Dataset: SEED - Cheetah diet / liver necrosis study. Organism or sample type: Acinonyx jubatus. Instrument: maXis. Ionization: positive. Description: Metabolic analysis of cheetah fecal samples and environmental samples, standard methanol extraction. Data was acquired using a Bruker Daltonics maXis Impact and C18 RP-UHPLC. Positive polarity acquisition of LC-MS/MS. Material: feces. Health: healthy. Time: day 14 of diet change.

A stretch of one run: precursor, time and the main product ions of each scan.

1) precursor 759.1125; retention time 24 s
121.0643 (3655), 122.0679 (373), 138.0911 (1747), 540.0076 (252), 622.0294 (10000), 623.0340 (1436), 624.0349 (204)

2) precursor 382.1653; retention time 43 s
84.9597 (635), 138.0218 (552), 156.0331 (1079), 174.0433 (584), 184.0282 (8442), 185.0312 (591), 192.0524 (226), 202.0385 (10000), 203.0433 (616), 220.0495 (3840), 221.0542 (308), 283.0958 (1525), 301.1078 (475)

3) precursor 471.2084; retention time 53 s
132.0660 (2261), 133.0752 (626), 166.0483 (397), 195.0770 (7920), 196.0819 (468), 213.0869 (392), 223.0700 (10000), 224.0745 (1766), 294.1430 (616), 295.1459 (565), 322.1391 (855)

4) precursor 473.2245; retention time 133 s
72.0808 (206), 116.0701 (1641), 122.0584 (453), 161.0699 (275), 195.0768 (5220), 196.0804 (894), 213.0854 (429), 223.0307 (221), 223.0713 (10000), 224.0735 (1135), 232.1452 (398), 294.1446 (932), 322.1409 (551), 323.1432 (237)

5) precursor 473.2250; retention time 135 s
116.0702 (1731), 122.0608 (622), 149.0701 (245), 161.0681 (215), 166.0546 (307), 167.0815 (305), 179.0766 (241), 195.0767 (6611), 196.0785 (816), 213.0911 (455), 223.0717 (10000), 224.0754 (1514), 232.1434 (509), 294.1455 (1676), 322.1401 (1016), 323.1447 (295)

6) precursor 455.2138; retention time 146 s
116.0704 (1288), 128.0702 (323), 129.1008 (476), 157.0972 (410), 166.0507 (482), 167.0809 (564), 175.1063 (420), 179.0723 (348), 195.0773 (7114), 196.0776 (846), 213.0863 (442), 223.0714 (10000), 224.0761 (1326), 225.0748 (323), 232.1463 (379), 294.1429 (1187), 322.1386 (999), 323.1457 (479)

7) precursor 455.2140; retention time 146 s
116.0703 (921), 122.0596 (419), 161.0698 (226), 166.0500 (286), 195.0762 (6543), 196.0790 (923), 213.0862 (212), 223.0709 (10000), 224.0741 (1405), 232.1419 (285), 294.1450 (837), 295.1488 (214), 322.1376 (787)

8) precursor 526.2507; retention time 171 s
101.0672 (630), 116.0712 (1390), 120.0441 (1714), 136.0745 (701), 173.0920 (670), 177.0688 (768), 237.0834 (1639), 248.1045 (875), 266.1140 (4404), 267.1152 (693), 276.0996 (682), 284.1204 (717), 294.1093 (10000), 295.1110 (1678), 296.1133 (666), 365.1812 (4114), 366.1870 (891), 393.1742 (1139)

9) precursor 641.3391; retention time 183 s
127.0877 (1821), 136.0763 (1732), 157.0978 (797), 162.0549 (1011), 173.0925 (890), 206.1179 (2859), 217.1548 (1538), 233.1270 (886), 234.1126 (1587), 235.1447 (4780), 236.1463 (925), 244.0952 (1929), 256.1682 (1135), 261.1227 (10000), 262.1274 (931), 360.1920 (2494), 361.1931 (804), 477.2704 (990)

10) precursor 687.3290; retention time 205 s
70.0659 (863), 104.0529 (2161), 132.1013 (619), 136.0748 (794), 159.0578 (2139), 162.0531 (697), 189.0700 (1147), 206.1168 (2211), 211.1464 (769), 231.1715 (1266), 234.1111 (2759), 261.1231 (1498), 267.1153 (3015), 288.1385 (1072), 293.0948 (10000), 294.0970 (1063), 392.1610 (3027), 523.2591 (947)

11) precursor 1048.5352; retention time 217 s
187.1092 (1947), 325.1816 (1450), 517.2048 (1382), 630.2927 (1409), 648.3015 (3289), 713.3336 (1313), 714.3799 (1334), 731.3367 (4119), 732.3447 (1368), 749.3486 (1614), 826.4107 (3328), 827.4050 (2260), 844.4237 (10000), 845.4228 (3240), 846.4172 (1300), 862.4292 (7588), 863.4386 (4031), 1048.5347 (4819)

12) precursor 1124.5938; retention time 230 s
211.1471 (1365), 215.1393 (6807), 425.2744 (5571), 426.2749 (1422), 581.3734 (1288), 601.2690 (1312), 665.2902 (1035), 666.2770 (1746), 667.2789 (1006), 672.3309 (1274), 682.3176 (1555), 683.3002 (5474), 684.2986 (1927), 700.3258 (9897), 701.3326 (4900), 702.3348 (1179), 910.4646 (3145), 1124.5919 (10000)

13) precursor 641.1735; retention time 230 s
70.0659 (401), 84.0443 (371), 86.0964 (358), 87.0547 (327), 120.0813 (651), 132.1009 (375), 167.0722 (1797), 177.0533 (375), 181.0494 (10000), 182.0538 (1082), 187.1040 (453), 200.1408 (345), 209.0818 (2844), 216.0939 (384), 227.1730 (375), 602.0256 (582)

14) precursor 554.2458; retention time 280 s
378.1243 (241), 484.2526 (218), 536.2391 (1187), 537.2420 (717), 551.3632 (398), 554.2445 (10000)

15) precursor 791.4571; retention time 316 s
791.4563 (10000)

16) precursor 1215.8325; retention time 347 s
435.2487 (1854), 436.2527 (431), 465.2482 (249), 819.5076 (4812), 820.5114 (4822), 821.5225 (10000), 822.4206 (213), 822.5270 (5259), 823.5350 (3621), 824.5438 (1340), 825.5270 (2177), 826.5276 (1077), 827.5404 (306), 837.5186 (232), 838.5143 (201)

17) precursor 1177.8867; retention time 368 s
339.2688 (1005), 340.2721 (247), 357.2795 (10000), 358.2826 (4312), 359.2856 (530), 375.2896 (3071), 376.2930 (810), 393.3000 (356), 767.5823 (509), 768.5858 (273), 785.5932 (2563), 786.5964 (1392), 787.6004 (385)

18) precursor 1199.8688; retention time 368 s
413.2667 (299), 415.2825 (10000), 416.2860 (2632), 417.2890 (413), 433.2932 (1334), 434.2958 (332), 807.5748 (1831), 808.5785 (961), 809.5826 (246)

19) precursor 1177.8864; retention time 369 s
339.2686 (602), 355.2637 (434), 357.2793 (10000), 358.2825 (2708), 359.2858 (341), 373.2743 (684), 374.2775 (218), 375.2895 (1699), 376.2932 (470), 767.5817 (219), 783.5759 (327), 784.5807 (240), 785.5920 (1075), 786.5960 (537)

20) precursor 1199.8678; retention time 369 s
413.2666 (10000), 414.2698 (3315), 415.2820 (5708), 416.2863 (1472), 417.2883 (240), 433.2931 (847), 805.5565 (286), 807.5743 (873), 808.5778 (371)

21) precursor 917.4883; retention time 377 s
169.0501 (163), 917.4875 (10000)

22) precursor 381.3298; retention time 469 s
95.0136 (457), 111.0376 (1016), 127.0315 (1348), 129.0468 (1881), 131.0266 (476), 142.9358 (366), 145.0417 (2839), 303.1875 (395), 347.2878 (784), 363.3175 (1241), 365.2993 (895), 381.3289 (10000)

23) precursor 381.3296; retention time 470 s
111.0368 (3064), 113.0173 (508), 127.0329 (1094), 129.0242 (354), 129.0476 (2238), 130.0481 (477), 145.0420 (1448), 345.2719 (486), 347.2840 (786), 363.3195 (2029), 364.3280 (490), 365.3071 (631), 381.3309 (10000)

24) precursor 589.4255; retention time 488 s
309.3304 (948), 310.3139 (1333), 558.0114 (512), 587.5433 (532), 589.4310 (10000)

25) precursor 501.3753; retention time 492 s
501.3185 (454), 501.3752 (10000)

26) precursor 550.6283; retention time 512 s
73.0474 (182), 184.8903 (305), 199.1305 (380), 207.0341 (180), 223.0640 (1333), 225.0428 (1030), 266.9997 (460), 281.0524 (525), 285.0076 (1074), 298.3428 (279), 299.0635 (818), 311.2924 (248), 355.0699 (1951), 550.6293 (10000)

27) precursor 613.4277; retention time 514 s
184.8893 (505), 255.2349 (422), 283.2634 (2188), 311.2933 (516), 610.5671 (544), 613.4301 (10000)

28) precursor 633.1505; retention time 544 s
223.0638 (475), 224.0640 (283), 225.0588 (461), 226.0541 (194), 268.9956 (200), 283.0501 (227), 283.2642 (212), 286.0082 (203), 287.0068 (255), 299.0626 (397), 301.0608 (457), 343.0187 (217), 355.0722 (375), 356.0712 (529), 357.0685 (1317), 358.0672 (369), 373.0967 (346), 633.1491 (10000)

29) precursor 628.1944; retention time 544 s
149.0449 (1059), 207.0319 (598), 223.0625 (4849), 224.0643 (1245), 225.0438 (1718), 266.9979 (1378), 281.0500 (1934), 285.0089 (3469), 286.0113 (947), 297.0843 (649), 299.0624 (3220), 300.0617 (714), 341.0182 (1073), 355.0693 (10000), 356.0695 (2981), 357.0687 (1919), 359.0289 (1843), 371.1005 (1552)

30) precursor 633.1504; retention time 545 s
149.0428 (289), 223.0648 (648), 225.0387 (393), 225.0622 (338), 268.9955 (342), 283.0518 (328), 283.2620 (417), 285.0059 (406), 287.0082 (578), 299.0639 (425), 300.0665 (289), 301.0585 (493), 311.2946 (282), 355.0689 (279), 356.0665 (354), 357.0676 (1282), 358.0649 (406), 633.1489 (10000)
